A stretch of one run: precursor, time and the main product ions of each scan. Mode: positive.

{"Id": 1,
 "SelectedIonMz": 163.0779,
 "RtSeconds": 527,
 "mz_values": [163.0776],
 "intensity_values": [100]}

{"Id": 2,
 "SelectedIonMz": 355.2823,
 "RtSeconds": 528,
 "mz_values": [120.9436,231.1966,278.1527,310.3265,313.1028,353.2824,353.3302,355.2868],
 "intensity_values": [8,10,7,5,15,13,8,100]}

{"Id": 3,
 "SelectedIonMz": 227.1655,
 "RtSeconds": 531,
 "mz_values": [95.0875,99.0449,100.0448,163.1109,173.1124,208.0570,209.1620,209.1991,211.0903],
 "intensity_values": [25,25,35,19,19,30,100,6,26]}

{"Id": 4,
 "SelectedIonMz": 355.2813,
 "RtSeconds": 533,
 "mz_values": [159.1070,170.1378,245.2519,251.2252,310.3145,336.3263,338.0571,353.2789,353.3201,355.2828],
 "intensity_values": [6,3,4,9,5,6,8,16,13,100]}

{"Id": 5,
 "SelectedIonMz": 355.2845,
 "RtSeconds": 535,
 "mz_values": [109.0646,119.0852,165.0807,173.1204,220.1499,222.0499,240.1084,287.0479,335.2205,337.2588,339.1863,353.2797,355.2819],
 "intensity_values": [9,16,15,17,8,14,8,6,7,13,7,11,100]}

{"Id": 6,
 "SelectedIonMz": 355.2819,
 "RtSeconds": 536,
 "mz_values": [173.1216,195.1323,229.1949,263.1934,295.1451,296.2880,355.2813],
 "intensity_values": [11,6,6,13,8,7,100]}

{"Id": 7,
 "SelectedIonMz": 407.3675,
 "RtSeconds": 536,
 "mz_values": [107.0869,109.0963,135.1263,163.1466,177.1634,187.1391,191.1846,193.2021,199.1518,201.1537,203.1867,265.2725,270.2189,283.1868,326.2561,389.2971,405.1507,405.1782],
 "intensity_values": [39,59,43,40,39,53,70,35,46,33,100,43,41,34,34,35,37,39]}

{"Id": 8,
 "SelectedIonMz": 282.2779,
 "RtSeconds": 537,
 "mz_values": [93.0666,175.1287,195.1334,199.0948,223.1112,245.2169,247.2214,263.2275,264.1782,282.2802],
 "intensity_values": [15,21,30,24,20,30,15,12,7,100]}

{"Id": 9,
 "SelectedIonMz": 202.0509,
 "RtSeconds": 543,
 "mz_values": [200.9968,201.1134,201.1496,202.0079,202.0485],
 "intensity_values": [7,18,9,9,100]}

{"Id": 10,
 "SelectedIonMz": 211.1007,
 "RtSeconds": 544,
 "mz_values": [105.0376,129.0733,149.0557,175.1553,211.0998],
 "intensity_values": [16,20,100,12,11]}

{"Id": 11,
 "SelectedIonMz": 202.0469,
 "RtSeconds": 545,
 "mz_values": [87.0324,156.1332,182.0251,202.0463],
 "intensity_values": [8,4,5,100]}

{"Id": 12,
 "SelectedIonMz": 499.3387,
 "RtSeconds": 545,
 "mz_values": [121.1036,171.0186,183.1047,201.1647,215.0875,233.0859,234.1576,239.2823,261.1095,262.1241,298.2866,343.1096,351.7779,439.3815,476.3748,496.4175,497.4141,499.3437],
 "intensity_values": [5,4,3,4,7,5,4,4,4,4,3,4,3,3,6,3,5,100]}

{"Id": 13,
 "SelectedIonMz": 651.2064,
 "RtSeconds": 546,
 "mz_values": [267.1664,271.2839,337.1048,338.0941,338.1110,339.1056,361.2387,411.3541,649.4823,649.5615],
 "intensity_values": [5,4,100,13,13,6,4,9,4,4]}

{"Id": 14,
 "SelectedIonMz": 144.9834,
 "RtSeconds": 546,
 "mz_values": [103.9555,105.9585,118.0574,121.9366,121.9683,123.9570,131.9326,131.9622],
 "intensity_values": [10,12,22,23,100,16,22,16]}

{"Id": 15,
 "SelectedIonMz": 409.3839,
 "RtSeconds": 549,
 "mz_values": [85.1061,98.9624,109.0981,139.1609,161.1337,175.1559,179.1719,191.1752,203.1816,216.1768,229.1991,231.2195,232.2126,233.2269,241.2083,246.2287,259.2399,407.3245],
 "intensity_values": [62,61,56,53,100,95,52,64,58,52,52,58,67,56,53,56,61,58]}

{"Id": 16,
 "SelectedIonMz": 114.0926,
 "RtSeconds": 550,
 "mz_values": [108.0477,114.0932],
 "intensity_values": [6,100]}

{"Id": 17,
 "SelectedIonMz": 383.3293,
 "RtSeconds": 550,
 "mz_values": [119.0787,141.0939,143.1453,153.1638,163.1076,164.1516,173.0857,175.1123,179.1591,192.1767,200.1452,207.1824,211.1151,247.2392,338.3298,381.1210,381.3572,383.3289],
 "intensity_values": [6,6,5,5,5,4,5,8,5,6,5,5,4,13,5,4,5,100]}

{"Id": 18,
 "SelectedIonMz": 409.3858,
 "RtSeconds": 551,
 "mz_values": [95.0799,97.0898,109.1057,147.0829,149.1348,163.1484,177.1658,191.1803,205.1696,213.1616,215.1471,252.0513,257.2478,265.2242,271.2471,285.2539,327.3147,407.3390],
 "intensity_values": [56,70,47,49,68,91,57,68,72,52,46,53,68,48,51,49,100,83]}

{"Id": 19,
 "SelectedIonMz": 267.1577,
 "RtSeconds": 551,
 "mz_values": [179.1370,192.1602,223.1101,249.1402,249.2243,267.1552],
 "intensity_values": [3,10,9,32,13,100]}

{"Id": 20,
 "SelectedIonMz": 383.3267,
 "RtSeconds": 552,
 "mz_values": [147.0627,155.1845,199.1477,207.1951,239.1737,248.2287,248.2536,271.1242,338.3026,364.2694,368.3325,381.1446,381.2585,381.3560],
 "intensity_values": [90,20,100,81,61,54,83,86,68,88,66,71,46,80]}

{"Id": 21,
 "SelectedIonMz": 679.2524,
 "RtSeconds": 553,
 "mz_values": [337.0598,337.1031,338.1107,365.0629,365.1338,366.1440,677.5317],
 "intensity_values": [6,48,6,6,100,17,10]}

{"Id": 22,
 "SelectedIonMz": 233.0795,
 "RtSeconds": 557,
 "mz_values": [112.1414,169.1367,230.7925,231.1586,233.0791],
 "intensity_values": [4,9,2,5,100]}

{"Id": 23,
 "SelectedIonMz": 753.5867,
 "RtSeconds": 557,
 "mz_values": [135.1199,191.1128,227.2006,228.1944,231.2129,255.2232,262.2485,283.2565,295.2513,309.2856,412.3655,498.3339,553.4039,585.3975,750.6570,751.5171,751.5735,753.5846],
 "intensity_values": [3,2,4,5,3,3,2,3,4,4,3,3,2,3,4,3,7,100]}

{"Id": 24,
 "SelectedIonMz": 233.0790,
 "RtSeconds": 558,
 "mz_values": [188.0854,188.1088,217.2008,233.0783],
 "intensity_values": [5,7,5,100]}

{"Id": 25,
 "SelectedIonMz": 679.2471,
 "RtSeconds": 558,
 "mz_values": [337.0641,337.1077,338.1196,365.1349,366.1318,399.3331,663.4647,676.4540,677.5032],
 "intensity_values": [7,52,13,100,17,4,5,4,8]}

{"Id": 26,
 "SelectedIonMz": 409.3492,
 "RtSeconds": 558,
 "mz_values": [95.0910,98.9769,111.1157,121.0641,173.1072,191.1772,211.0847,225.1551,268.1712,269.1598,313.2839,362.3409,391.3266,393.3238,393.3569,407.3262,407.3767,409.3496],
 "intensity_values": [11,9,11,11,17,10,15,12,13,11,10,10,14,10,17,15,17,100]}

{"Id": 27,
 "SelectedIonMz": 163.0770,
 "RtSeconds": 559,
 "mz_values": [105.0188,105.0351,163.0755],
 "intensity_values": [20,51,100]}

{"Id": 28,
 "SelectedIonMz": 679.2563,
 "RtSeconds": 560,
 "mz_values": [161.1341,337.1080,338.0789,338.1110,365.1349,366.1400,676.4718,676.5088],
 "intensity_values": [5,49,9,9,100,30,6,4]}

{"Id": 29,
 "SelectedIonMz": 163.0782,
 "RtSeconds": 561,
 "mz_values": [105.0305,163.0789],
 "intensity_values": [38,100]}

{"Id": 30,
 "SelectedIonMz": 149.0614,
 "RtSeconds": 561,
 "mz_values": [105.0379,134.8540,149.0629],
 "intensity_values": [48,8,100]}

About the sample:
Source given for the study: environmental samples
Mass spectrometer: maXis
Study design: Soil swabs were collected near human cadavers placed outdoors at three facilities across four seasons to follow metabolite changes during decomposition. Blank swabs and solvent blanks were included.
Treatment: cadaver decomposition
Setting: temperate forest facility
Method: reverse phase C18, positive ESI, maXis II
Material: soil swab near human cadaver
Study: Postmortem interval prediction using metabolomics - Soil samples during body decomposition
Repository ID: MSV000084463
